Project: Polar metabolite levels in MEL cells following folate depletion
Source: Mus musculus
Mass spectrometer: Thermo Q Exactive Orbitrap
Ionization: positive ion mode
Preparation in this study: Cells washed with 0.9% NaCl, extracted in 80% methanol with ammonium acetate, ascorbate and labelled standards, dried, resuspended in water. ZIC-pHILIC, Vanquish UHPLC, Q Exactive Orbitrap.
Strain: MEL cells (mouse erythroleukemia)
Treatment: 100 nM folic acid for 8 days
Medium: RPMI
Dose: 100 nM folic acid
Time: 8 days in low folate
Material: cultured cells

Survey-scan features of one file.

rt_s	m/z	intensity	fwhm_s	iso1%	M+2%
625	344.206	8.6e4	26	-	-
625	330.263	7.6e4	51	-	-
625	114.055	6.4e4	44	-	-
625	159.076	6.2e4	14	-	-
625	613.158	5.8e4	11	-	-
625	304.017	5.5e4	9	-	-
627	365.113	4.2e5	15	15	-
627	124.087	1.3e5	450	-	-
627	401.061	9.9e4	10	7	-
627	245.233	7.4e4	18	-	-
627	158.118	6.9e4	16	-	-
627	284.085	6.7e4	11	-	-
627	814.687	6.7e4	14	-	-
627	442.185	6.4e4	14	-	-
627	256.075	5.6e4	7	-	-
627	448.363	5.5e4	14	-	-
629	346.047	1.4e5	18	-	-
629	251.034	7.2e4	18	-	-
629	103.956	6.3e4	42	-	-
629	213.048	5.3e4	9	-	-
630	387.094	2.0e5	11	7	-
632	192.050	3.3e5	55	-	-
632	137.046	2.7e5	14	-	-
632	258.662	1.9e5	22	-	-
632	235.056	1.8e5	23	-	-
632	492.008	1.7e5	13	7	-
632	204.134	1.5e5	12	-	-
632	297.084	1.4e5	10	-	-
632	307.161	1.3e5	16	-	-
632	263.013	1.2e5	10	-	-
632	222.097	1.2e5	32	-	-
632	513.977	1.1e5	11	37	-
632	70.065	8.9e4	28	-	-
632	347.167	8.3e4	10	-	-
632	228.071	7.2e4	18	-	-
632	253.067	7.0e4	23	-	-
632	174.998	7.0e4	14	-	-
632	303.177	6.9e4	9	-	-
632	358.980	6.7e4	16	-	-
632	234.145	6.6e4	9	-	-
632	262.151	6.6e4	12	-	-
632	128.071	6.5e4	95	-	-
632	212.164	6.4e4	214	-	-
632	214.032	6.2e4	21	-	-
632	247.166	6.0e4	35	-	-
632	156.150	5.9e4	9	-	-
632	296.097	5.9e4	27	-	-
632	356.243	5.9e4	53	-	-
632	143.040	5.8e4	23	-	-
632	475.215	5.7e4	12	-	-
632	446.095	5.6e4	7	-	-
632	364.136	5.5e4	41	-	-
632	409.183	5.1e4	172	-	-
633	298.079	1.4e5	17	-	-
633	371.036	1.2e5	13	-	-
634	146.165	7.4e5	18	10	-
634	237.108	6.5e5	51	-	-
634	210.061	3.6e5	30	-	-
634	235.092	3.0e5	18	-	-
634	232.140	2.5e5	14	-	-
634	255.009	2.1e5	15	-	-
634	187.071	1.8e5	16	-	-
634	214.180	1.4e5	261	-	-
634	233.027	1.1e5	18	-	-
634	255.118	1.0e5	20	-	-
634	245.038	8.8e4	12	-	-
634	292.114	7.6e4	9	-	-
634	271.027	7.2e4	9	-	-
634	210.007	6.6e4	16	-	-
634	275.171	6.5e4	12	-	-
634	251.041	6.4e4	13	-	-
634	155.107	6.2e4	35	-	-
634	158.081	6.0e4	32	-	-
634	166.046	5.8e4	39	-	-
636	288.071	3.1e5	14	-	-
636	208.044	2.6e5	14	-	-
636	224.018	1.5e5	12	-	-
636	289.162	1.1e5	10	-	-
636	236.998	9.3e4	16	-	-
636	256.030	9.1e4	18	-	-
636	232.043	8.3e4	14	-	-
636	234.077	7.3e4	28	-	-
636	304.161	6.8e4	10	-	-
636	156.987	6.7e4	16	-	-
636	206.066	6.0e4	16	-	-
636	259.164	5.4e4	25	-	-
636	228.018	5.4e4	18	-	-
637	261.155	9.4e4	9	-	-
639	186.062	4.8e5	16	-	-
639	142.026	2.1e5	16	-	-
639	141.041	1.8e5	14	-	-
639	253.008	8.2e4	14	-	-
639	276.155	6.2e4	8	-	-
639	261.144	5.2e4	9	-	-
641	221.077	6.5e5	12	-	-
641	338.076	5.4e5	10	9	-
641	273.253	2.6e5	353	-	-
641	706.368	1.6e5	30	-	-
641	617.697	1.3e5	30	-	-
641	213.016	1.1e5	14	-	-
